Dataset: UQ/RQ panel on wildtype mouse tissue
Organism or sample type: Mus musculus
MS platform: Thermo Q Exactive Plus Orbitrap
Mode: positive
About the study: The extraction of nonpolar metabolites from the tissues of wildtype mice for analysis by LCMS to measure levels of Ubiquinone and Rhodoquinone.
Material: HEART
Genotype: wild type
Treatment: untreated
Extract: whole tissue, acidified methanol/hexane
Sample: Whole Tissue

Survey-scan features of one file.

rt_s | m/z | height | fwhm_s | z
528 | 931.688 | 1.6e4 | 2 | 1
528 | 723.511 | 1.5e4 | 5 | -
528 | 924.774 | 2.0e4 | 4 | -
528 | 939.748 | 2.4e4 | 1 | -
528 | 951.673 | 1.6e4 | 5 | -
528 | 899.730 | 1.4e4 | 2 | -
528 | 892.693 | 2.2e4 | 26 | -
528 | 881.640 | 1.7e4 | 2 | -
528 | 889.652 | 1.5e4 | 3 | -
528 | 941.716 | 1.4e4 | 3 | -
528 | 866.689 | 1.4e4 | 8 | -
528 | 881.655 | 2.1e4 | 5 | -
528 | 934.695 | 1.9e4 | 2 | -
528 | 647.478 | 1.4e4 | 1 | -
528 | 847.632 | 1.3e4 | 3 | -
528 | 926.708 | 1.2e4 | 2 | -
528 | 855.648 | 1.2e4 | 1 | -
529 | 793.570 | 1.5e4 | 9 | -
529 | 792.555 | 1.5e4 | 3 | -
529 | 635.463 | 2.0e4 | 8 | -
529 | 677.473 | 1.7e4 | 4 | -
529 | 619.435 | 1.7e4 | 6 | -
529 | 880.622 | 1.4e4 | 2 | -
529 | 811.564 | 1.3e4 | 1 | -
529 | 882.655 | 1.4e4 | 1 | -
529 | 810.551 | 1.2e4 | 1 | -
530 | 753.507 | 1.3e4 | 4 | 1
530 | 661.499 | 1.2e4 | 1 | -
530 | 861.607 | 1.8e4 | 6 | -
530 | 647.467 | 1.6e4 | 3 | -
530 | 814.649 | 1.4e4 | 7 | -
530 | 865.674 | 1.4e4 | 3 | -
530 | 879.602 | 2.9e4 | 12 | -
530 | 621.437 | 2.6e4 | 10 | -
530 | 841.678 | 1.7e4 | 3 | -
530 | 858.669 | 1.5e4 | 8 | -
530 | 710.513 | 1.4e4 | 5 | -
530 | 846.621 | 1.2e4 | 11 | -
530 | 923.740 | 2.4e4 | 1 | -
530 | 882.662 | 1.7e4 | 8 | -
530 | 887.712 | 1.6e4 | 2 | -
530 | 614.491 | 1.5e4 | 3 | -
530 | 837.579 | 1.4e4 | 3 | -
530 | 817.470 | 1.7e4 | 4 | -
530 | 949.659 | 1.5e4 | 7 | 1
530 | 940.754 | 1.4e4 | 3 | -
530 | 928.709 | 1.3e4 | 2 | -
530 | 949.643 | 1.3e4 | 2 | 1
531 | 915.708 | 1.7e4 | 4 | 1
531 | 639.417 | 1.3e4 | 1 | -
531 | 811.578 | 1.2e4 | 3 | -
531 | 943.713 | 1.3e4 | 6 | -
531 | 905.620 | 1.6e4 | 1 | -
531 | 787.594 | 1.3e4 | 18 | -
531 | 889.653 | 1.2e4 | 1 | -
531 | 845.617 | 1.2e4 | 4 | -
531 | 906.639 | 1.2e4 | 2 | -
531 | 914.738 | 1.7e4 | 10 | -
531 | 865.677 | 1.4e4 | 1 | -
531 | 750.526 | 1.7e4 | 1 | -
531 | 723.504 | 1.6e4 | 3 | -
531 | 925.747 | 1.5e4 | 2 | -
531 | 861.610 | 1.4e4 | 1 | -
531 | 927.706 | 1.3e4 | 1 | -
531 | 642.512 | 1.7e4 | 18 | 1
531 | 614.487 | 1.6e4 | 4 | -
531 | 647.471 | 1.5e4 | 4 | -
531 | 751.521 | 1.3e4 | 6 | -
531 | 619.438 | 1.3e4 | 1 | -
531 | 645.505 | 1.2e4 | 2 | -
532 | 611.620 | 1.2e4 | 2 | -
532 | 688.521 | 1.6e4 | 2 | -
532 | 716.552 | 1.5e4 | 52 | 1
532 | 841.662 | 1.5e4 | 2 | -
532 | 865.668 | 1.2e4 | 2 | -
532 | 899.743 | 1.8e4 | 6 | -
532 | 926.713 | 1.2e4 | 2 | -
533 | 843.696 | 1.2e4 | 1 | -
533 | 638.617 | 1.6e4 | 1 | 1
533 | 750.524 | 1.5e4 | 14 | -
533 | 660.493 | 1.4e4 | 27 | -
533 | 880.624 | 1.3e4 | 1 | -
533 | 753.516 | 1.2e4 | 2 | -
533 | 639.411 | 1.2e4 | 4 | -
533 | 762.562 | 1.2e4 | 4 | -
533 | 810.552 | 1.5e4 | 2 | -
533 | 683.434 | 1.4e4 | 10 | -
533 | 661.506 | 1.3e4 | 2 | -
533 | 917.708 | 3.1e4 | 36 | -
533 | 879.600 | 2.7e4 | 23 | -
533 | 817.447 | 2.6e4 | 2 | -
533 | 881.644 | 1.9e4 | 2 | -
533 | 693.475 | 1.8e4 | 2 | -
533 | 943.718 | 1.6e4 | 6 | -
534 | 892.700 | 2.0e4 | 1 | -
534 | 924.763 | 1.3e4 | 1 | -
534 | 748.554 | 1.2e4 | 2 | -
534 | 951.687 | 1.7e4 | 5 | -
534 | 925.742 | 1.4e4 | 3 | -
534 | 817.469 | 1.7e4 | 2 | -
534 | 861.606 | 1.8e4 | 8 | -
534 | 905.626 | 1.8e4 | 3 | -
534 | 889.662 | 1.5e4 | 6 | -
535 | 841.676 | 1.4e4 | 1 | -
535 | 832.637 | 1.2e4 | 10 | -
535 | 677.478 | 1.5e4 | 6 | -
535 | 639.421 | 1.4e4 | 1 | -
535 | 887.694 | 1.3e4 | 4 | -
535 | 757.459 | 1.3e4 | 1 | -
535 | 837.575 | 1.2e4 | 2 | -
535 | 796.541 | 1.2e4 | 6 | -
535 | 934.707 | 1.8e4 | 2 | -
535 | 841.684 | 1.6e4 | 4 | -
535 | 928.716 | 1.4e4 | 13 | 1
535 | 945.721 | 1.3e4 | 6 | -
535 | 621.435 | 2.4e4 | 5 | -
535 | 817.472 | 1.7e4 | 1 | -
535 | 915.714 | 1.7e4 | 1 | -
535 | 732.546 | 1.4e4 | 15 | 1
535 | 845.615 | 1.2e4 | 7 | -
536 | 941.724 | 1.4e4 | 8 | -
536 | 638.613 | 1.3e4 | 1 | -
536 | 924.777 | 1.9e4 | 3 | -
536 | 693.463 | 1.5e4 | 2 | -
536 | 791.546 | 2.0e4 | 33 | -
536 | 951.674 | 1.4e4 | 1 | -
536 | 914.734 | 1.4e4 | 5 | -
536 | 639.410 | 1.2e4 | 2 | 1
537 | 792.555 | 1.5e4 | 2 | -
537 | 858.668 | 1.5e4 | 14 | -
537 | 899.756 | 1.5e4 | 1 | -
537 | 945.716 | 1.3e4 | 2 | -
537 | 799.584 | 1.2e4 | 2 | -
537 | 621.431 | 2.4e4 | 1 | -
537 | 889.648 | 1.7e4 | 2 | -
537 | 887.708 | 1.6e4 | 2 | -
537 | 639.421 | 1.6e4 | 1 | -
537 | 707.476 | 1.3e4 | 1 | -
537 | 871.727 | 1.9e4 | 5 | 1
538 | 810.567 | 1.4e4 | 6 | -
538 | 817.600 | 1.3e4 | 1 | -
538 | 842.675 | 1.2e4 | 11 | -
538 | 934.692 | 1.9e4 | 6 | -
538 | 914.744 | 1.7e4 | 2 | -
538 | 775.570 | 1.7e4 | 2 | -
538 | 801.598 | 1.5e4 | 2 | -
538 | 940.756 | 1.4e4 | 2 | -
538 | 645.505 | 1.3e4 | 3 | -
538 | 836.580 | 1.2e4 | 4 | -
538 | 818.593 | 1.2e4 | 2 | -
538 | 936.717 | 2.6e4 | 58 | -
538 | 881.645 | 2.2e4 | 5 | -
538 | 908.682 | 2.2e4 | 20 | -
538 | 619.433 | 1.3e4 | 5 | -
538 | 887.687 | 1.3e4 | 1 | -
538 | 924.766 | 1.5e4 | 1 | -
538 | 951.691 | 1.4e4 | 1 | -
539 | 693.469 | 1.4e4 | 2 | -
539 | 661.496 | 1.3e4 | 6 | -
539 | 880.621 | 1.3e4 | 6 | -
539 | 836.570 | 1.3e4 | 2 | -
539 | 949.659 | 1.2e4 | 3 | -
539 | 793.575 | 1.3e4 | 3 | -
539 | 621.442 | 2.3e4 | 1 | -
539 | 951.672 | 1.4e4 | 1 | -
539 | 840.664 | 1.2e4 | 3 | -
540 | 638.603 | 1.7e4 | 4 | -
540 | 887.705 | 1.4e4 | 1 | -
540 | 906.638 | 1.2e4 | 3 | -
540 | 940.751 | 1.3e4 | 2 | -
540 | 632.647 | 2.2e4 | 27 | -
540 | 819.597 | 1.7e4 | 10 | -
540 | 865.685 | 1.6e4 | 8 | -
540 | 647.472 | 1.6e4 | 9 | -
540 | 836.584 | 1.4e4 | 3 | -
540 | 814.648 | 1.4e4 | 9 | -
540 | 633.453 | 1.4e4 | 19 | -
540 | 817.597 | 1.3e4 | 2 | -
540 | 785.588 | 1.2e4 | 3 | -
540 | 868.705 | 2.2e4 | 68 | -
540 | 882.665 | 1.9e4 | 7 | -
540 | 889.658 | 1.8e4 | 4 | -
540 | 931.684 | 1.8e4 | 16 | 1
540 | 915.703 | 1.7e4 | 16 | -
540 | 949.664 | 1.6e4 | 1 | 1
540 | 914.733 | 1.5e4 | 2 | -
540 | 786.602 | 1.4e4 | 12 | -
540 | 967.680 | 1.4e4 | 4 | -
540 | 926.708 | 1.2e4 | 1 | -
541 | 861.609 | 1.7e4 | 8 | -
541 | 721.497 | 1.3e4 | 13 | -
541 | 707.480 | 1.2e4 | 4 | -
541 | 649.441 | 2.2e4 | 11 | 1
541 | 881.655 | 2.0e4 | 2 | -
541 | 679.477 | 1.9e4 | 1 | -
541 | 677.479 | 1.7e4 | 3 | -
541 | 693.467 | 1.6e4 | 6 | -
541 | 658.513 | 1.6e4 | 6 | -
541 | 792.564 | 1.4e4 | 3 | -
541 | 863.615 | 1.9e4 | 5 | -
541 | 788.896 | 1.4e4 | 52 | -
541 | 777.573 | 1.3e4 | 22 | -
541 | 610.612 | 2.6e4 | 38 | -
541 | 683.443 | 1.4e4 | 2 | -
541 | 923.773 | 3.3e4 | 3 | -
541 | 905.624 | 2.3e4 | 3 | -
541 | 841.682 | 1.5e4 | 2 | -
541 | 943.718 | 1.4e4 | 12 | -
541 | 872.724 | 1.3e4 | 3 | -
541 | 840.670 | 1.2e4 | 1 | -
541 | 845.622 | 1.2e4 | 3 | -
541 | 811.571 | 1.4e4 | 3 | -
541 | 810.550 | 1.3e4 | 2 | -
542 | 857.666 | 1.7e4 | 6 | -
542 | 788.611 | 1.6e4 | 9 | -
542 | 760.579 | 1.5e4 | 12 | 1
542 | 751.524 | 1.5e4 | 8 | -
542 | 704.516 | 1.2e4 | 8 | -
542 | 788.620 | 1.2e4 | 1 | -
542 | 927.721 | 1.5e4 | 1 | -
542 | 813.618 | 1.3e4 | 2 | -
543 | 776.571 | 1.6e4 | 35 | -
543 | 929.706 | 1.3e4 | 4 | -
543 | 940.737 | 1.2e4 | 5 | -
543 | 705.509 | 1.2e4 | 10 | 1
543 | 898.753 | 2.3e4 | 8 | -
543 | 924.775 | 1.9e4 | 2 | -
543 | 905.636 | 1.9e4 | 2 | -
543 | 881.654 | 1.7e4 | 2 | -
543 | 925.732 | 1.7e4 | 2 | -
543 | 639.409 | 1.2e4 | 4 | -
543 | 642.511 | 1.6e4 | 5 | -
543 | 753.508 | 1.5e4 | 5 | -
543 | 702.535 | 1.3e4 | 13 | -
543 | 677.477 | 1.3e4 | 1 | -
543 | 792.556 | 1.2e4 | 3 | -
543 | 748.547 | 1.2e4 | 10 | -
543 | 923.768 | 2.7e4 | 3 | -
543 | 924.754 | 1.8e4 | 5 | -
543 | 934.719 | 1.6e4 | 4 | -
543 | 865.672 | 1.5e4 | 3 | -
543 | 940.743 | 1.3e4 | 6 | -
543 | 707.487 | 1.2e4 | 3 | -
544 | 737.552 | 2.1e4 | 14 | -
544 | 846.624 | 1.2e4 | 5 | -
544 | 914.740 | 1.6e4 | 3 | -
544 | 638.602 | 1.7e4 | 2 | -
544 | 626.398 | 1.5e4 | 34 | -
544 | 887.708 | 1.4e4 | 2 | -
544 | 648.469 | 1.2e4 | 5 | -
544 | 730.563 | 1.3e4 | 9 | -
544 | 927.707 | 1.8e4 | 8 | -
545 | 801.603 | 1.2e4 | 3 | -
545 | 621.430 | 2.1e4 | 3 | -
545 | 931.677 | 1.8e4 | 2 | -
545 | 788.612 | 1.7e4 | 8 | -
545 | 619.431 | 1.7e4 | 21 | -
545 | 951.669 | 1.5e4 | 2 | -
545 | 639.409 | 1.5e4 | 2 | -
545 | 791.553 | 1.5e4 | 1 | -
545 | 642.503 | 1.4e4 | 1 | -
545 | 683.436 | 1.3e4 | 3 | -
546 | 817.470 | 1.8e4 | 6 | 1
546 | 882.673 | 1.3e4 | 3 | -
546 | 840.674 | 1.3e4 | 2 | -
546 | 707.477 | 1.2e4 | 2 | -
546 | 865.679 | 1.6e4 | 4 | -
546 | 863.617 | 1.8e4 | 5 | -
546 | 931.690 | 1.7e4 | 2 | -
546 | 889.663 | 1.5e4 | 2 | -
546 | 941.712 | 1.5e4 | 3 | -
546 | 929.692 | 1.3e4 | 2 | -
546 | 887.690 | 1.3e4 | 3 | -
546 | 649.441 | 1.7e4 | 1 | -
546 | 951.689 | 1.3e4 | 4 | -
546 | 753.504 | 1.2e4 | 1 | -
547 | 939.747 | 1.6e4 | 1 | -
547 | 642.510 | 1.5e4 | 7 | -
547 | 661.496 | 1.3e4 | 6 | -
547 | 899.734 | 1.2e4 | 2 | -
547 | 892.700 | 1.5e4 | 1 | -
547 | 819.590 | 1.6e4 | 2 | -
547 | 605.421 | 1.6e4 | 1 | -
547 | 841.671 | 1.5e4 | 3 | -
547 | 886.698 | 1.8e4 | 2 | -
547 | 840.662 | 1.2e4 | 4 | -
547 | 767.531 | 1.2e4 | 14 | -
548 | 693.475 | 1.4e4 | 3 | -
548 | 645.500 | 1.3e4 | 4 | -
548 | 882.665 | 1.6e4 | 3 | -
548 | 924.773 | 1.5e4 | 2 | -
548 | 792.571 | 1.3e4 | 6 | -
548 | 689.522 | 1.2e4 | 3 | -
548 | 870.722 | 1.9e4 | 1 | -
548 | 647.469 | 1.5e4 | 9 | -
548 | 810.551 | 1.5e4 | 2 | -
548 | 659.513 | 1.2e4 | 1 | -
548 | 635.464 | 1.8e4 | 11 | -
548 | 841.685 | 1.5e4 | 1 | -
548 | 666.635 | 1.4e4 | 1 | -
548 | 889.657 | 1.4e4 | 3 | -
548 | 732.551 | 1.4e4 | 6 | -
548 | 906.631 | 1.3e4 | 1 | -
549 | 862.604 | 1.3e4 | 5 | -
549 | 810.568 | 1.2e4 | 5 | -
549 | 865.696 | 1.3e4 | 1 | -
549 | 683.433 | 1.3e4 | 3 | -
549 | 677.479 | 1.7e4 | 7 | -
549 | 927.698 | 1.3e4 | 1 | -
549 | 679.482 | 2.2e4 | 20 | -
549 | 633.454 | 1.4e4 | 2 | -
549 | 639.410 | 1.3e4 | 5 | -
550 | 619.437 | 1.4e4 | 2 | -
550 | 843.685 | 1.4e4 | 2 | -
550 | 762.562 | 1.4e4 | 15 | -
550 | 813.610 | 1.3e4 | 3 | -
550 | 842.686 | 1.2e4 | 1 | -
550 | 727.463 | 1.7e4 | 14 | -
550 | 693.466 | 1.7e4 | 8 | -
550 | 649.438 | 1.8e4 | 4 | -
550 | 688.528 | 1.6e4 | 3 | 1
550 | 658.512 | 1.6e4 | 8 | -
550 | 753.513 | 1.2e4 | 7 | -
550 | 750.517 | 1.4e4 | 1 | -
551 | 721.492 | 1.3e4 | 5 | -
551 | 939.739 | 2.3e4 | 6 | -
551 | 927.712 | 1.8e4 | 2 | 1
551 | 814.653 | 1.7e4 | 1 | -
551 | 701.398 | 1.5e4 | 2 | -
551 | 799.582 | 1.4e4 | 1 | -
551 | 934.691 | 1.7e4 | 5 | -
551 | 951.670 | 1.7e4 | 1 | -
551 | 941.725 | 1.5e4 | 9 | -
551 | 886.713 | 1.5e4 | 1 | 1
551 | 635.467 | 1.8e4 | 5 | -
551 | 914.736 | 1.5e4 | 8 | -
551 | 642.517 | 1.3e4 | 1 | -
551 | 611.615 | 1.2e4 | 17 | -
552 | 617.471 | 1.2e4 | 2 | -
552 | 886.702 | 1.9e4 | 8 | -
552 | 801.596 | 1.9e4 | 12 | -
552 | 890.649 | 1.2e4 | 2 | -
552 | 713.447 | 2.3e4 | 6 | -
552 | 788.615 | 1.4e4 | 1 | -
552 | 927.701 | 1.3e4 | 1 | -
552 | 892.698 | 1.8e4 | 4 | -
552 | 934.695 | 1.7e4 | 3 | -
552 | 870.726 | 1.7e4 | 1 | -
552 | 865.676 | 1.5e4 | 4 | -
552 | 839.646 | 1.2e4 | 3 | -
553 | 817.598 | 1.2e4 | 5 | -
553 | 793.573 | 1.6e4 | 11 | -
554 | 727.454 | 1.4e4 | 1 | -
554 | 787.598 | 1.3e4 | 9 | -
554 | 710.511 | 1.3e4 | 2 | -
554 | 819.598 | 1.9e4 | 17 | 1
554 | 614.491 | 1.8e4 | 22 | -
554 | 649.444 | 2.2e4 | 8 | -
554 | 605.417 | 2.1e4 | 32 | -
554 | 677.472 | 1.7e4 | 2 | -
554 | 915.712 | 1.5e4 | 2 | -
554 | 683.437 | 1.5e4 | 6 | -
554 | 614.484 | 1.4e4 | 1 | -
554 | 865.688 | 1.4e4 | 1 | -
554 | 705.506 | 1.4e4 | 6 | -
554 | 639.417 | 1.4e4 | 1 | -
554 | 811.582 | 1.3e4 | 5 | -
554 | 699.409 | 1.2e4 | 30 | -
554 | 621.438 | 2.3e4 | 2 | -
554 | 677.484 | 1.6e4 | 4 | -
554 | 753.507 | 1.4e4 | 2 | -
554 | 661.498 | 1.4e4 | 4 | -
554 | 730.561 | 1.2e4 | 6 | -
554 | 817.471 | 2.0e4 | 9 | -
554 | 887.701 | 1.4e4 | 1 | -
554 | 775.574 | 1.7e4 | 26 | -
554 | 914.731 | 1.6e4 | 3 | -
554 | 810.551 | 1.5e4 | 1 | -
554 | 846.622 | 1.3e4 | 8 | -
555 | 841.692 | 1.5e4 | 1 | -
555 | 899.740 | 1.6e4 | 2 | -
555 | 889.657 | 1.4e4 | 5 | -
555 | 931.681 | 1.7e4 | 9 | -
555 | 751.524 | 1.5e4 | 10 | -
555 | 967.658 | 1.5e4 | 2 | -
555 | 898.752 | 2.2e4 | 8 | -
555 | 647.475 | 1.4e4 | 2 | -
555 | 929.692 | 1.4e4 | 2 | -
555 | 872.730 | 1.2e4 | 5 | -
556 | 879.600 | 2.6e4 | 28 | -
556 | 693.460 | 1.5e4 | 1 | -
556 | 938.727 | 1.9e4 | 12 | -
556 | 887.694 | 1.4e4 | 2 | -
556 | 926.697 | 1.4e4 | 1 | -
556 | 683.433 | 1.3e4 | 2 | -
556 | 934.707 | 1.9e4 | 5 | -
556 | 701.412 | 1.7e4 | 41 | -
556 | 929.710 | 1.5e4 | 1 | -
556 | 633.455 | 1.3e4 | 7 | -
556 | 845.615 | 1.3e4 | 8 | -
